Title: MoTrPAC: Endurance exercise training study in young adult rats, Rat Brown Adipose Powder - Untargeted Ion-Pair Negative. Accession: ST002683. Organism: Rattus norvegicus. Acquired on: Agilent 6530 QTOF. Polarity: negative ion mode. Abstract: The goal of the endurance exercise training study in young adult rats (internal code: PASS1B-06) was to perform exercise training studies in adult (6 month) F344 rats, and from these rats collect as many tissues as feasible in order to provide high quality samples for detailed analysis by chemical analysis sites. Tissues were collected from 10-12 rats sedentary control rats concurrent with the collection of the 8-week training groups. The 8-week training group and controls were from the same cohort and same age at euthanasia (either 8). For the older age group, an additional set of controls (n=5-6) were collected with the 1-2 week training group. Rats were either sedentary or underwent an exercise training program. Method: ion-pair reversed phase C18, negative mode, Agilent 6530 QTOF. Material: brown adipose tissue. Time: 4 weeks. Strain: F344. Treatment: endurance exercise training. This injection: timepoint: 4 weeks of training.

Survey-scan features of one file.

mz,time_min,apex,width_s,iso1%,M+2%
59.015,0.31,1.9e4,8,-,-
980.017,0.41,4.2e5,4,22,5
982.991,0.41,8.4e4,4,19,-
955.971,0.41,2.8e4,4,-,-
1037.931,0.41,2.0e4,4,32,-
966.000,0.41,1.4e4,4,-,-
731.040,1.04,2.6e4,6,-,-
725.023,1.04,1.5e4,7,-,-
665.013,1.06,9.1e4,8,16,18
567.033,1.06,6.4e4,8,19,14
585.006,1.06,2.6e4,8,-,-
741.000,1.06,2.1e4,7,-,-
658.994,1.06,1.9e4,7,-,-
494.979,1.06,1.5e4,5,-,-
201.035,1.08,2.3e4,5,-,-
502.996,1.08,2.2e4,9,17,-
141.023,1.11,2.7e5,7,7,1
696.964,1.11,1.9e5,5,-,-
614.955,1.11,1.9e5,5,15,31
794.943,1.11,1.5e5,5,-,-
778.969,1.11,1.5e5,8,-,-
680.989,1.11,1.5e5,8,17,27
958.957,1.11,7.6e4,5,-,-
156.998,1.11,6.9e4,7,7,7
698.963,1.11,6.4e4,5,-,-
1056.938,1.11,5.7e4,5,37,55
780.970,1.11,4.9e4,8,21,-
600.980,1.11,4.9e4,8,16,-
59.016,1.11,4.8e4,11,-,-
894.923,1.11,4.6e4,5,-,-
1040.963,1.11,4.4e4,5,33,42
239.005,1.11,4.4e4,5,-,-
1154.920,1.11,4.3e4,5,42,-
450.942,1.11,3.6e4,5,11,25
992.908,1.11,3.5e4,6,25,28
1138.944,1.11,3.5e4,5,41,56
960.956,1.11,3.5e4,5,21,17
518.973,1.11,3.4e4,5,17,-
632.929,1.11,3.3e4,5,-,-
1088.888,1.11,3.2e4,5,32,71
1074.913,1.11,3.2e4,8,-,-
862.973,1.11,3.1e4,8,-,-
1006.880,1.11,3.0e4,4,-,-
436.966,1.11,2.8e4,5,-,-
1122.971,1.11,2.6e4,5,-,-
517.978,1.11,2.1e4,5,-,-
1172.898,1.11,2.1e4,5,-,-
1073.917,1.11,1.8e4,6,-,-
861.979,1.11,1.8e4,5,-,-
811.922,1.11,1.7e4,5,-,-
1008.881,1.11,1.7e4,5,25,-
924.876,1.11,1.7e4,4,-,-
646.905,1.11,1.7e4,5,-,-
338.985,1.11,1.5e4,5,-,-
1188.871,1.11,1.5e4,4,-,-
533.954,1.11,1.4e4,5,-,-
631.933,1.11,1.3e4,5,-,-
943.984,1.11,1.3e4,5,-,-
975.047,1.13,1.3e4,4,-,-
156.991,1.18,3.8e4,3,-,-
220.119,1.21,8.4e4,3,-,-
146.083,1.21,3.0e4,4,-,-
179.057,1.21,1.4e4,4,-,-
145.062,1.23,8.2e4,4,6,-
285.113,1.23,4.4e4,3,-,-
316.117,1.23,2.1e4,4,9,-
104.036,1.23,1.8e4,4,-,-
306.168,1.23,1.6e4,4,-,-
402.165,1.23,1.4e4,3,-,-
214.049,1.23,1.3e4,4,-,-
410.128,1.24,1.2e5,4,13,-
660.157,1.24,7.9e4,3,22,21
381.110,1.24,7.6e4,5,11,6
785.171,1.24,5.6e4,3,28,25
910.186,1.24,4.5e4,3,-,-
1035.200,1.24,3.9e4,3,35,42
535.142,1.24,1.5e4,3,-,-
912.184,1.24,1.5e4,3,-,-
874.096,1.26,1.7e5,5,27,37
749.081,1.26,1.5e5,5,19,36
624.066,1.26,1.2e5,5,17,25
999.110,1.26,1.1e5,3,-,-
1124.125,1.26,1.0e5,3,-,-
1001.108,1.26,5.5e4,3,-,-
1126.122,1.26,5.2e4,3,-,-
1131.194,1.26,4.1e4,5,-,-
1006.180,1.26,3.5e4,5,-,-
1160.215,1.26,3.3e4,3,42,-
1133.194,1.26,1.6e4,4,-,-
124.008,1.28,3.6e5,9,3,5
249.023,1.28,2.5e5,7,7,10
499.052,1.28,1.8e5,5,13,20
79.958,1.28,3.4e4,8,-,-
991.174,1.28,2.0e4,4,-,-
866.159,1.28,1.8e4,4,31,34
374.037,1.28,1.7e4,6,-,-
741.145,1.28,1.7e4,4,-,-
616.130,1.28,1.6e4,4,21,20
630.121,1.29,1.2e5,4,-,-
880.150,1.29,8.6e4,4,-,-
755.135,1.29,7.5e4,4,-,-
1005.164,1.29,4.4e4,4,-,-
364.092,1.29,2.3e4,7,15,-
1012.232,1.29,1.6e4,4,-,-
872.213,1.29,1.3e4,4,-,-
505.107,1.31,1.1e5,4,-,-
636.176,1.31,9.2e4,4,29,17
886.205,1.31,5.8e4,3,41,-
892.260,1.31,4.3e4,4,-,-
761.191,1.31,3.6e4,4,34,-
380.092,1.31,2.5e4,5,-,-
466.124,1.31,1.3e4,6,21,-
779.355,1.33,8.2e4,4,-,-
511.162,1.33,5.5e4,5,20,13
773.301,1.33,1.8e4,3,-,-
386.147,1.33,1.7e4,4,-,-
767.246,1.33,1.6e4,4,-,-
88.041,1.34,4.6e4,5,4,-
130.063,1.34,4.3e4,5,6,-
452.139,1.34,3.4e4,4,-,-
397.118,1.34,2.3e4,4,-,-
367.107,1.34,2.1e4,4,-,-
427.128,1.34,1.7e4,4,-,-
589.263,1.34,1.6e4,4,-,-
228.083,1.38,3.1e4,4,9,-
353.097,1.38,2.6e4,4,-,-
542.217,1.38,1.4e4,3,-,-
242.080,1.41,2.9e4,5,11,-
78.960,1.41,1.3e4,18,-,-
168.043,1.41,1.3e4,6,10,-
116.072,1.43,3.5e4,7,-,-
140.012,1.43,3.2e4,7,-,-
323.078,1.43,2.0e4,6,-,-
299.138,1.43,1.7e4,7,16,-
111.021,1.73,1.6e4,8,8,-
319.077,1.79,1.5e4,7,13,11
148.044,1.81,2.0e4,9,10,-
375.134,1.81,1.4e4,7,19,-
217.004,2.04,1.9e4,21,-,-
383.124,2.18,1.3e4,8,25,-
180.066,2.19,3.6e4,8,12,-
333.143,2.19,1.9e4,9,15,-
151.026,2.28,5.6e4,13,6,-
212.091,2.34,1.5e4,20,-,-
359.150,2.38,2.6e4,10,-,-
283.164,2.39,6.7e4,8,14,-
130.088,2.39,4.1e4,9,9,-
436.242,2.39,3.7e4,8,19,-
430.224,2.39,3.5e4,8,22,5
583.300,2.39,2.2e4,7,29,-
289.184,2.39,2.1e4,8,-,-
589.319,2.39,2.1e4,7,26,-
448.196,2.39,1.9e4,7,24,45
365.168,2.39,1.8e4,10,14,-
377.123,2.39,1.6e4,9,-,-
518.245,2.39,1.5e4,10,23,-
601.271,2.39,1.4e4,7,31,48
442.261,2.39,1.3e4,8,21,-
243.062,2.41,8.4e4,12,11,-
374.157,2.41,8.4e4,9,19,4
512.226,2.41,1.9e4,10,-,-
124.008,2.41,1.8e4,16,-,-
396.139,2.43,1.8e4,12,19,-
441.153,2.44,1.4e4,20,33,-
116.929,2.46,1.0e5,17,-,-
288.077,2.46,1.6e4,23,15,-
370.080,2.46,1.3e4,20,-,-
130.945,2.47,1.6e4,18,15,-
217.004,2.59,2.1e4,20,9,-
234.976,2.66,1.3e4,23,-,-
980.017,2.67,4.3e5,4,23,7
1037.932,2.67,1.7e5,4,33,10
1051.946,2.67,2.8e4,4,36,12
982.994,2.67,2.4e4,4,21,-
267.074,3.62,2.7e4,7,15,-
146.046,3.74,4.6e4,13,-,-
315.081,3.74,2.6e4,12,14,3
183.971,3.76,2.4e4,6,17,4
245.971,3.76,2.3e4,8,21,8
331.046,3.76,1.7e4,10,19,-
267.073,3.86,1.8e4,7,14,-
116.929,3.87,2.9e4,9,-,-
217.003,3.96,1.3e4,24,-,-
167.021,4.39,3.0e4,8,7,-
183.016,4.42,1.8e4,8,6,-
158.939,4.65,1.3e4,32,-,-
164.072,4.70,1.9e4,6,11,-
351.133,4.70,1.4e4,6,15,-
547.122,4.95,6.5e4,11,22,6
487.100,4.95,5.5e4,10,20,6
605.036,4.95,1.9e4,10,31,14
428.027,4.95,1.6e4,11,18,-
217.003,5.12,1.5e4,42,-,-
425.081,5.17,4.9e4,7,27,15
445.053,5.30,9.8e4,9,14,-
980.017,5.34,5.2e5,3,23,4
1037.931,5.34,7.9e4,3,32,10
1051.946,5.34,5.0e4,3,32,-
1079.942,5.34,2.1e4,5,35,-
966.000,5.34,1.5e4,6,20,-
955.971,5.34,1.4e4,3,-,-
679.193,5.35,1.6e4,7,30,-
333.059,5.39,5.3e4,5,12,3
135.030,5.45,1.8e4,8,7,-
355.041,5.55,1.7e4,6,10,-
273.039,5.57,2.5e5,5,7,2
547.084,5.57,1.9e5,4,17,5
372.964,5.57,5.1e4,6,21,-
843.111,5.57,3.5e4,4,24,9
569.066,5.57,2.7e4,6,15,-
599.995,5.57,1.8e4,4,19,-
445.991,5.57,1.3e4,6,21,-
435.959,5.65,3.1e4,5,20,-
347.026,5.65,2.2e4,6,21,-
173.009,5.67,8.0e4,7,8,-
142.999,5.67,3.7e4,7,6,-
112.988,5.67,1.3e4,8,-,-
129.020,5.68,1.8e4,7,-,-
440.106,5.70,1.4e5,6,22,4
511.028,5.70,4.0e4,6,24,6
493.017,5.70,1.9e4,6,25,-
134.047,5.72,1.7e5,6,7,-
326.111,5.72,1.1e5,6,15,3
266.090,5.72,6.3e4,6,13,2
533.186,5.72,5.0e4,5,24,4
586.098,5.72,4.7e4,6,36,9
439.043,5.72,3.9e4,7,21,4
380.030,5.72,1.3e4,7,24,-
116.929,5.73,2.8e4,13,13,-
382.031,5.73,1.9e4,8,16,35
291.989,5.80,1.5e4,12,-,-
59.015,5.87,2.2e4,5,-,-
310.204,5.88,2.3e4,5,20,-
308.100,5.90,1.4e4,6,12,-
491.095,5.92,1.7e4,4,-,-
344.969,5.92,1.5e4,4,-,-
245.044,5.93,1.0e5,5,7,2
191.021,5.93,2.8e4,10,10,-
163.026,5.93,1.9e4,5,8,-
147.031,5.93,1.4e4,8,-,-
639.766,5.95,4.4e4,4,-,-
298.025,5.95,2.9e4,5,13,-
541.789,5.95,2.8e4,4,5,-
443.812,5.95,1.6e4,4,-,-
582.068,5.95,1.5e4,5,-,-
194.948,5.97,1.5e5,4,-,-
96.971,5.97,1.3e5,5,-,-
176.937,5.97,7.8e4,4,-,-
292.925,5.97,5.1e4,5,-,-
78.961,5.97,4.4e4,4,-,-
390.902,5.97,2.9e4,5,-,-
488.878,5.97,1.7e4,4,-,-
624.802,5.98,1.9e4,7,-,-
314.906,6.00,2.8e4,8,-,-
412.883,6.00,2.2e4,7,-,-
526.825,6.00,1.7e4,8,-,-
744.760,6.02,1.4e4,6,-,-
532.841,6.02,1.4e4,7,-,-
630.818,6.02,1.3e4,6,-,-
136.892,6.03,6.6e4,17,-,-
135.895,6.03,2.3e4,17,-,-
134.895,6.05,1.8e5,17,-,-
955.972,6.05,1.5e4,21,-,-
779.082,6.27,8.5e4,5,20,7
358.948,6.27,1.4e4,14,20,10
519.053,6.28,6.5e5,6,14,5
259.023,6.28,1.8e5,7,7,2
801.063,6.28,7.4e4,7,21,9
1061.093,6.28,5.8e4,7,27,13
356.999,6.28,2.4e4,8,9,-
541.034,6.30,4.1e4,7,14,5
639.011,6.30,1.9e4,9,14,-
96.970,6.30,1.9e4,7,-,-
1083.075,6.30,1.5e4,7,27,13
823.045,6.30,1.3e4,6,25,8
307.035,6.43,1.5e4,9,15,-
89.025,6.45,2.1e4,11,-,-
201.038,6.45,1.3e4,8,-,-
371.036,6.47,2.1e4,14,11,-
217.003,6.53,1.6e4,9,-,-
289.033,6.57,2.6e4,7,13,-
489.042,6.57,1.8e4,6,13,-
549.063,6.58,3.2e4,6,17,8
96.970,6.58,2.5e4,10,-,-
378.981,6.58,1.5e4,12,-,-
265.043,6.58,1.4e4,8,-,-
519.052,6.60,1.5e5,5,15,6
259.023,6.60,1.1e5,12,7,-
541.034,6.60,4.0e4,6,13,10
525.073,6.60,3.5e4,5,12,-
358.948,6.60,2.7e4,7,21,-
801.063,6.60,1.8e4,6,27,11
356.998,6.60,1.7e4,10,9,-
485.094,6.63,2.0e4,6,19,21
203.083,6.65,3.9e4,7,14,19
116.929,6.67,1.7e4,13,12,-
453.019,6.70,2.3e4,5,-,-
431.037,6.72,1.2e5,6,11,4
462.978,6.72,1.7e4,9,11,7
625.032,6.73,3.4e4,6,15,8
558.999,6.73,1.5e4,9,-,-
343.021,6.75,1.3e6,6,8,3
171.007,6.75,5.6e5,7,4,2
709.030,6.75,1.0e5,5,15,5
365.003,6.75,9.2e4,9,9,4
78.960,6.75,7.8e4,7,-,-
515.035,6.75,5.5e4,5,12,-
897.009,6.75,2.6e4,5,20,-
797.046,6.75,2.3e4,6,20,8
1091.005,6.75,2.3e4,5,39,18
991.042,6.75,1.7e4,5,24,-
1075.039,6.75,1.6e4,5,18,10
552.983,6.75,1.6e4,8,14,12
724.996,6.75,1.6e4,7,15,-
440.990,6.75,1.5e4,8,12,-
398.940,6.75,1.3e4,7,-,-
537.017,6.77,1.6e5,7,12,4
903.026,6.77,4.6e4,5,21,10
731.012,6.77,2.6e4,7,13,7
472.063,6.77,2.1e4,6,18,7
1069.022,6.77,1.7e4,5,26,13
1097.021,6.77,1.7e4,6,20,10
270.932,6.77,1.7e4,12,20,-
330.974,6.82,1.5e4,6,-,-
485.015,6.82,1.3e4,5,-,-
297.036,6.83,4.6e4,6,10,-
103.041,6.83,2.1e4,5,-,-
417.049,6.83,1.5e4,5,-,-
330.975,6.83,1.3e4,11,-,-
423.065,6.85,1.3e4,4,-,-
80.917,6.88,8.9e4,4,-,-
78.919,6.88,6.8e4,5,-,-
300.048,6.88,2.7e4,11,11,-
306.076,6.90,1.4e4,6,15,-
423.029,6.92,1.9e4,15,21,-
166.018,6.93,5.8e4,6,5,5
288.120,6.98,2.0e4,5,12,-
299.006,7.10,1.4e4,11,-,-
116.929,7.12,1.7e4,18,-,-
146.966,7.12,1.4e4,8,-,-
130.945,7.12,1.4e4,19,-,-
217.003,7.13,2.7e4,12,8,-
319.044,7.15,1.8e4,11,19,-
644.038,7.15,1.3e4,3,-,-
834.115,7.17,2.5e4,10,38,9
761.081,7.17,2.1e4,11,-,-
982.152,7.17,1.6e4,10,-,-
762.029,7.18,2.1e4,10,49,16
662.604,7.20,7.5e4,8,-,-
932.632,7.20,2.6e4,7,71,-
662.103,7.21,1.5e6,8,26,6
540.055,7.21,8.3e5,8,20,4
993.657,7.21,2.9e5,7,78,-
601.078,7.21,2.2e4,8,49,-
760.077,7.26,8.4e4,10,-,-
744.105,7.26,4.3e4,11,30,8
684.084,7.26,3.8e4,6,26,6
1004.647,7.26,2.8e4,10,92,-
562.036,7.26,2.0e4,6,16,7
612.070,7.26,1.4e4,10,16,-
725.098,7.30,4.2e4,7,30,9
747.080,7.30,2.1e4,6,31,8
985.154,7.31,3.9e4,6,39,12
1007.136,7.31,1.5e4,7,38,15
322.045,7.35,7.2e4,8,14,3
645.097,7.35,1.4e4,5,25,10
61.989,7.36,2.1e4,17,-,-
146.966,7.40,3.1e4,12,-,-
116.929,7.45,2.0e4,9,14,-
381.009,7.45,1.8e4,8,-,-
229.013,7.53,2.9e4,10,6,-
355.006,7.53,2.1e4,6,-,-
103.005,7.53,1.6e4,5,-,-
350.110,7.55,2.3e4,6,13,-
299.007,7.65,2.1e4,15,11,-
214.182,7.65,2.0e4,17,-,-
234.977,7.65,1.4e4,18,-,-
130.945,7.66,2.3e4,15,-,-
141.018,7.66,2.2e4,14,9,-
381.010,7.68,1.7e4,16,-,-
217.004,7.71,3.7e4,16,-,-
146.967,7.71,3.0e4,17,-,-
423.000,7.71,1.6e4,13,-,-
303.033,7.73,5.4e4,6,11,-
325.015,7.73,4.2e4,6,14,12
340.995,7.73,1.3e4,12,-,-
305.026,7.73,1.3e4,13,-,-
259.023,7.78,1.9e4,8,11,-
82.955,7.86,1.7e4,5,-,-
493.027,7.88,7.2e4,5,13,7
515.009,7.88,1.7e4,6,14,8
323.029,7.90,7.2e5,7,12,3
647.066,7.90,6.0e5,5,22,7
982.992,7.90,5.1e5,5,20,4
980.017,7.90,3.0e5,5,22,5
971.101,7.90,9.8e4,5,38,12
408.007,7.90,8.6e4,7,12,-
669.047,7.90,6.9e4,7,21,6
345.011,7.90,5.6e4,7,13,-
993.082,7.90,4.9e4,5,33,11
